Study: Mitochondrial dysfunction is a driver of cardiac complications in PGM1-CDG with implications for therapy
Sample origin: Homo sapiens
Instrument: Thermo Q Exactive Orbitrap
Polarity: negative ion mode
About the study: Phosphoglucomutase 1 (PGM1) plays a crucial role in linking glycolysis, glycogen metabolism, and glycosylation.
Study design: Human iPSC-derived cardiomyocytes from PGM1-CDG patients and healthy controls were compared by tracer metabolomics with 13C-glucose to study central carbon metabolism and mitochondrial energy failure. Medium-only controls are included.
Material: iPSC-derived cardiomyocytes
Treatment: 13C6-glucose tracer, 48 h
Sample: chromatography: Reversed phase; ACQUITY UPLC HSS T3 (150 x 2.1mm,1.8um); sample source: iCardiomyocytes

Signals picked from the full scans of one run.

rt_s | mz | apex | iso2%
878 | 200.945 | 5.7e5 | -
878 | 336.858 | 5.4e5 | -
878 | 134.895 | 4.6e5 | -
881 | 178.963 | 1.3e6 | -
882 | 300.075 | 6.8e5 | -
882 | 174.937 | 7.1e5 | -
883 | 212.075 | 1.3e7 | -
883 | 216.909 | 4.6e6 | -
883 | 259.839 | 4.5e6 | -
883 | 196.885 | 3.5e6 | -
883 | 196.923 | 2.8e6 | -
883 | 332.189 | 6.2e5 | -
883 | 195.927 | 5.4e5 | -
883 | 260.839 | 5.4e5 | -
883 | 314.876 | 7.4e5 | -
883 | 179.883 | 6.6e5 | -
883 | 196.932 | 5.1e5 | -
884 | 97.960 | 1.1e6 | -
886 | 141.017 | 1.2e7 | -
888 | 187.061 | 4.7e5 | -
889 | 153.056 | 4.6e6 | -
889 | 184.986 | 1.6e6 | -
890 | 141.017 | 1.4e7 | -
890 | 160.044 | 8.6e5 | -
890 | 282.953 | 5.8e5 | -
892 | 141.017 | 1.5e7 | -
892 | 88.988 | 6.6e6 | -
894 | 153.056 | 5.4e6 | -
894 | 205.035 | 2.9e6 | -
894 | 116.983 | 1.7e6 | -
894 | 113.061 | 1.4e6 | -
894 | 168.991 | 1.3e6 | -
895 | 266.958 | 5.2e5 | -
896 | 284.111 | 5.9e5 | -
896 | 127.077 | 5.1e6 | -
896 | 159.066 | 1.1e6 | -
896 | 109.066 | 6.5e5 | -
897 | 133.014 | 1.1e7 | -
897 | 214.181 | 5.1e6 | -
897 | 156.067 | 1.2e6 | -
897 | 200.859 | 7.3e5 | -
897 | 230.869 | 5.3e5 | -
897 | 130.944 | 9.9e6 | -
899 | 302.033 | 5.1e5 | -
900 | 116.929 | 1.6e7 | -
900 | 133.014 | 1.1e7 | -
900 | 130.944 | 1.0e7 | -
900 | 171.066 | 1.2e6 | -
901 | 280.158 | 2.0e6 | -
901 | 402.995 | 8.9e5 | -
901 | 174.085 | 5.8e5 | -
904 | 173.082 | 7.1e6 | -
906 | 130.944 | 1.1e7 | -
906 | 155.071 | 8.3e6 | -
906 | 111.082 | 4.7e6 | -
906 | 147.030 | 3.4e6 | -
906 | 172.958 | 2.1e6 | -
906 | 200.129 | 1.6e6 | -
906 | 129.092 | 8.9e5 | -
906 | 177.041 | 6.3e5 | -
906 | 260.150 | 6.0e5 | -
906 | 146.046 | 5.0e5 | -
906 | 185.043 | 4.7e5 | -
907 | 127.001 | 1.4e6 | -
908 | 103.040 | 4.9e6 | -
908 | 96.970 | 3.4e6 | -
908 | 94.981 | 2.2e6 | -
908 | 99.006 | 7.2e5 | -
908 | 185.009 | 3.1e6 | -
909 | 158.893 | 5.6e5 | -
910 | 127.077 | 4.7e6 | -
910 | 142.020 | 1.2e6 | -
910 | 145.062 | 5.5e5 | -
910 | 97.030 | 4.8e5 | -
911 | 113.022 | 1.5e6 | -
912 | 169.012 | 7.9e5 | -
913 | 145.087 | 1.0e7 | -
915 | 186.974 | 5.5e5 | -
916 | 181.010 | 5.2e5 | -
917 | 115.004 | 9.1e5 | -
918 | 145.087 | 1.6e7 | -
918 | 130.944 | 1.2e7 | -
918 | 133.014 | 9.2e6 | -
918 | 101.024 | 4.1e6 | -
918 | 161.082 | 7.3e5 | -
920 | 175.098 | 8.2e6 | -
920 | 155.002 | 6.0e6 | -
920 | 108.996 | 1.2e6 | -
920 | 178.973 | 6.3e5 | -
922 | 223.020 | 1.5e6 | -
922 | 352.158 | 7.1e5 | -
925 | 143.035 | 9.0e6 | -
925 | 185.082 | 4.6e5 | -
929 | 130.944 | 1.1e7 | -
929 | 186.114 | 1.3e6 | -
931 | 158.082 | 7.4e5 | -
932 | 227.090 | 5.4e5 | -
932 | 116.929 | 1.6e7 | -
933 | 119.035 | 4.9e6 | -
933 | 272.114 | 4.6e5 | -
933 | 208.134 | 2.8e6 | -
935 | 130.944 | 1.2e7 | -
935 | 173.009 | 8.4e6 | 1
936 | 130.944 | 1.1e7 | -
937 | 85.030 | 8.3e5 | -
938 | 99.045 | 3.3e6 | -
938 | 133.014 | 7.0e6 | -
938 | 200.093 | 3.6e6 | -
938 | 129.019 | 3.0e6 | -
939 | 143.035 | 1.4e7 | -
942 | 116.929 | 1.6e7 | -
942 | 259.202 | 4.9e5 | -
945 | 130.944 | 1.1e7 | -
945 | 210.150 | 7.4e5 | -
945 | 338.988 | 6.6e5 | -
945 | 448.004 | 6.2e5 | -
945 | 426.022 | 6.9e6 | -
946 | 119.035 | 4.9e6 | -
950 | 130.944 | 1.2e7 | -
950 | 133.014 | 6.9e6 | -
950 | 119.035 | 5.1e6 | -
952 | 116.929 | 1.6e7 | -
953 | 175.061 | 4.1e6 | -
954 | 116.929 | 1.6e7 | -
956 | 121.030 | 9.6e6 | -
956 | 133.014 | 6.4e6 | -
956 | 111.009 | 4.5e6 | -
956 | 205.035 | 1.3e6 | -
957 | 213.002 | 6.1e5 | -
957 | 191.015 | 6.4e5 | -
957 | 286.238 | 5.7e5 | -
959 | 268.119 | 7.8e6 | -
959 | 175.061 | 9.5e6 | -
960 | 130.944 | 1.1e7 | -
960 | 191.016 | 4.6e5 | -
961 | 191.024 | 5.9e5 | -
962 | 121.030 | 1.2e7 | -
962 | 119.035 | 5.6e6 | -
964 | 121.030 | 1.2e7 | -
964 | 133.014 | 5.8e6 | -
965 | 175.061 | 1.4e7 | 1
965 | 170.119 | 2.5e6 | -
966 | 119.035 | 4.6e6 | -
974 | 130.944 | 1.2e7 | -
974 | 133.014 | 5.8e6 | -
974 | 172.098 | 3.5e6 | -
974 | 116.921 | 3.2e6 | -
977 | 141.017 | 1.5e7 | -
980 | 133.014 | 6.1e6 | -
980 | 100.934 | 5.8e6 | -
981 | 116.921 | 3.3e6 | -
982 | 119.035 | 5.2e6 | -
984 | 131.071 | 1.9e6 | -
984 | 132.924 | 3.6e6 | -
986 | 100.934 | 5.5e6 | -
987 | 288.181 | 2.1e6 | -
987 | 99.082 | 6.9e5 | -
988 | 141.017 | 1.5e7 | -
988 | 159.103 | 9.5e6 | -
988 | 157.087 | 7.5e6 | -
988 | 133.014 | 6.0e6 | -
988 | 119.035 | 4.7e6 | -
988 | 132.924 | 4.2e6 | -
988 | 116.921 | 3.6e6 | -
988 | 198.114 | 1.7e6 | -
989 | 100.934 | 5.8e6 | -
992 | 159.103 | 1.3e7 | -
992 | 100.934 | 5.5e6 | -
994 | 119.035 | 4.7e6 | -
994 | 270.134 | 2.0e6 | -
994 | 180.103 | 5.8e5 | -
994 | 115.004 | 5.3e5 | -
999 | 133.014 | 5.0e6 | -
999 | 157.087 | 8.4e6 | -
999 | 155.071 | 7.7e6 | -
1001 | 141.017 | 1.2e7 | -
1001 | 157.087 | 9.2e6 | -
1002 | 155.072 | 8.6e6 | -
1003 | 119.035 | 4.4e6 | -
1003 | 100.934 | 6.0e6 | -
1003 | 133.014 | 5.4e6 | -
1003 | 187.098 | 3.9e6 | -
1003 | 116.921 | 3.6e6 | -
1003 | 132.924 | 3.5e6 | -
1003 | 99.926 | 2.4e6 | -
1003 | 158.090 | 7.9e5 | -
1005 | 352.158 | 9.2e5 | -
1005 | 133.014 | 4.9e6 | -
1005 | 116.921 | 3.4e6 | -
1007 | 100.934 | 5.9e6 | -
1007 | 119.035 | 4.3e6 | -
1007 | 116.927 | 5.6e5 | -
1008 | 133.014 | 5.1e6 | -
1008 | 141.017 | 1.2e7 | -
1009 | 116.921 | 3.5e6 | -
1009 | 369.275 | 5.4e5 | -
1009 | 119.035 | 4.2e6 | -
1013 | 130.944 | 1.1e7 | -
1015 | 100.934 | 5.9e6 | -
1015 | 119.035 | 4.0e6 | -
